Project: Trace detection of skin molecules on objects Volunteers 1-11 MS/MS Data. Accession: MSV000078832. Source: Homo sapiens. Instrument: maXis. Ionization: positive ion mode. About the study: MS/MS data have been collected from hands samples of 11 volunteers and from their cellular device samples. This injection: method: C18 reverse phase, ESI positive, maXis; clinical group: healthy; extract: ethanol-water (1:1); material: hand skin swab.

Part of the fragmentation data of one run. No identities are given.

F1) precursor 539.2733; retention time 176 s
      mass        int
  140.9724         16
  155.0756         16
  269.1704         16
  301.9457         17
  325.1285         19
  399.1613         20
  465.5231         16
  481.2674         25
  493.9529         17
  498.4936         45
  500.9973         19
  508.4232         16
  510.0060         31
  539.2674        100

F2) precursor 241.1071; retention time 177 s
      mass        int
   95.0500         13
  118.1524         14
  158.9559         12
  162.0045         10
  181.0807         11
  197.0338         13
  208.1697         11
  212.0703         13
  213.8349         10
  217.9641          9
  223.1329         10
  233.0962         12
  239.1257          8
  241.1046        100

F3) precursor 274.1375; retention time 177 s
      mass        int
   98.9834         68
  133.0556         27
  133.0900         63
  155.1029         79
  184.9254         66
  202.1193         39
  210.9451         32
  216.9376         63
  219.0725         41
  234.9583         73
  258.1809         23
  260.9783         86
  263.0742        100

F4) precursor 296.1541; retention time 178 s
      mass        int
   84.0796         14
   93.0325         14
   97.0615         14
  107.9680         14
  132.0708         12
  141.1612         14
  201.0066         10
  217.1542         15
  238.1178         15
  250.9427         14
  277.9264          8
  278.9153         14
  279.1528         12
  296.1531        100

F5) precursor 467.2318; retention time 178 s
      mass        int
  101.9215          9
  206.8658          9
  297.0887          8
  300.0132          9
  341.2606          8
  346.8495         10
  393.0453         10
  398.1483          8
  407.1356          7
  426.8192          9
  448.2298          7
  464.5619         14
  464.8706          8
  467.2251        100

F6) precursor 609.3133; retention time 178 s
      mass        int
  120.0820          9
  239.0824          9
  249.1092          9
  290.0994         12
  324.8020         10
  396.0240         10
  397.1924          9
  502.5115          9
  520.6395         10
  538.8532         10
  566.7585          9
  606.2263         10
  606.9937          9
  609.3054        100

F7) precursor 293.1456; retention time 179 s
      mass        int
  123.0268         30
  125.0936         34
  139.0483         27
  161.0564         27
  173.0645         39
  176.0575         32
  176.7866         32
  190.1216         26
  219.0546         27
  227.2693         29
  232.1374         39
  238.9164         39
  267.1411         38
  293.1423        100

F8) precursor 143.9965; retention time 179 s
      mass        int
   84.9643         83
  121.9712         88
  122.0341        100
  125.0981         88
  125.9917         95
  131.9725         59

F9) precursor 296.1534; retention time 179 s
      mass        int
  111.1133          5
  119.0837         10
  131.1103         10
  183.1041         10
  188.1496         10
  226.9487          9
  257.2433          7
  277.0519          9
  296.1513        100

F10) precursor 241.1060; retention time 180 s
      mass        int
   98.9735         14
  170.0558         16
  181.9809         18
  188.0541         17
  198.9535         13
  200.0182         17
  211.0634         16
  213.0967         18
  223.1001         13
  227.7825         14
  231.1356         17
  241.1031        100

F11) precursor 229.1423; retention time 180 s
      mass        int
  131.9726         10
  151.0452         10
  163.9416         11
  169.0174         12
  169.9728          9
  182.9804          8
  184.0365         11
  195.9771         10
  208.0863         16
  209.9755         10
  215.1222          8
  217.9464         13
  229.1408        100

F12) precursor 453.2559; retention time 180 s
      mass        int
  121.0318         15
  145.0682         21
  147.0480        100
  148.0481         19
  149.0424         15
  181.0431         16
  189.0901         15
  191.0753         20
  235.0984         14
  277.8304         18
  434.8445         16
  441.4638         16
  451.2453         29
  453.2524         20
